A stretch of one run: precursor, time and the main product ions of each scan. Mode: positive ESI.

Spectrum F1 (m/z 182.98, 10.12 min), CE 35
mz,intensity
141.78,999

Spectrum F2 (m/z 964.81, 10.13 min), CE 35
mz,intensity
918.41,350
926.34,189
953.11,999
956.16,717

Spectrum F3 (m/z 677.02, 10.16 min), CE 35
mz,intensity
612.76,161
631.43,843
643.40,999
649.01,414
653.62,819
661.04,794

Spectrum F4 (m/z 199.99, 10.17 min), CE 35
mz,intensity
158.84,999
182.00,121

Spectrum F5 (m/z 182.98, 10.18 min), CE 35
mz,intensity
141.80,999

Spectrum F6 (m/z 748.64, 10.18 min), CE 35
mz,intensity
711.52,999

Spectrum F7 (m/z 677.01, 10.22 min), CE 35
mz,intensity
460.07,251
514.97,487
616.87,406
638.41,999
645.87,434
653.83,734
655.38,732
668.70,336

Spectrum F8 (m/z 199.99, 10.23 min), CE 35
mz,intensity
111.97,34
158.91,999
164.06,35
181.94,89
191.39,80

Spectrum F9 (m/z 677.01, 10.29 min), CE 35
mz,intensity
336.42,79
548.91,214
557.24,206
558.26,397
595.05,145
602.53,109
603.49,408
604.22,898
621.57,999
631.33,146

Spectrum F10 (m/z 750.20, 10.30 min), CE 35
mz,intensity
693.64,999
699.73,658
720.72,371

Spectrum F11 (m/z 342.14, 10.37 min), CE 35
mz,intensity
144.03,32
161.95,999

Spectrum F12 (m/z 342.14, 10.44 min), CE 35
mz,intensity
161.95,999

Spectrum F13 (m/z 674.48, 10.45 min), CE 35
mz,intensity
369.29,74
488.98,101
506.05,752
538.39,424
544.71,329
573.02,385
588.97,121
590.06,879
598.31,257
627.88,999
655.66,183

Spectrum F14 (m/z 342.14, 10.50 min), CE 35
mz,intensity
143.90,36
161.94,999

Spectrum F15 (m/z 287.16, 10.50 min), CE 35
mz,intensity
109.17,151
119.23,64
124.62,178
135.18,88
137.32,59
139.87,46
147.02,77
149.08,49
156.12,75
159.16,83
183.15,125
189.02,101
200.88,59
209.00,63
213.28,291
215.25,75
216.13,70
217.21,58
222.77,291
224.92,171
226.13,117
227.11,92
229.22,48
240.98,168
243.03,311
243.94,87
245.11,145
245.95,136
251.16,178
259.08,62
267.04,245
268.89,999
269.58,388
271.09,93
278.67,131
286.87,77

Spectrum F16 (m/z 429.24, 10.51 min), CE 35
mz,intensity
299.21,999
344.90,34
383.05,95

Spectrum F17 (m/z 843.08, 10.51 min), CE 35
mz,intensity
324.15,37
422.83,87
468.37,33
485.98,42
486.59,41
504.57,60
588.64,186
590.91,96
644.38,48
666.17,35
674.15,168
675.01,140
679.25,64
680.25,53
711.96,58
758.54,999
808.67,41
828.04,123

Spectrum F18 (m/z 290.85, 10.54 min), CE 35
mz,intensity
206.80,999

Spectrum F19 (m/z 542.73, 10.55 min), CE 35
mz,intensity
290.73,156
374.71,316
458.51,999

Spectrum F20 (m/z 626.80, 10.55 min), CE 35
mz,intensity
374.77,94
458.66,201
542.53,999

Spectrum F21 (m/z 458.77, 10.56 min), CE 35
mz,intensity
206.86,74
290.71,639
374.80,999

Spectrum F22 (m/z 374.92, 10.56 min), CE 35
mz,intensity
206.88,116
290.76,999

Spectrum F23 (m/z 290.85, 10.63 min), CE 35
mz,intensity
206.76,999

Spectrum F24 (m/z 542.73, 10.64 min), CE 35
mz,intensity
290.75,155
374.72,176
458.49,999

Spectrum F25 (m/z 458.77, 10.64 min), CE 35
mz,intensity
206.83,147
290.69,999
374.12,53
374.72,723

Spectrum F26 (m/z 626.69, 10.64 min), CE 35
mz,intensity
374.85,84
458.61,174
542.51,999

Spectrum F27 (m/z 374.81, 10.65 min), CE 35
mz,intensity
206.86,47
290.77,999

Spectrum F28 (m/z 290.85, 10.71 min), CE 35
mz,intensity
206.79,999

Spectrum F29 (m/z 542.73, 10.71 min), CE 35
mz,intensity
290.72,125
374.65,123
458.51,999

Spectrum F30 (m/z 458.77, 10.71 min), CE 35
mz,intensity
206.83,122
290.69,999
374.03,35
374.74,437

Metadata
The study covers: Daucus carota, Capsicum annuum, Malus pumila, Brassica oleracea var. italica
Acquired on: LTQ-FT (Thermo Fisher Scientific)
This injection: isolate: KDRI2022_SE62_KP014; tissue: fruit; organism: Cucurbita maxima
Project: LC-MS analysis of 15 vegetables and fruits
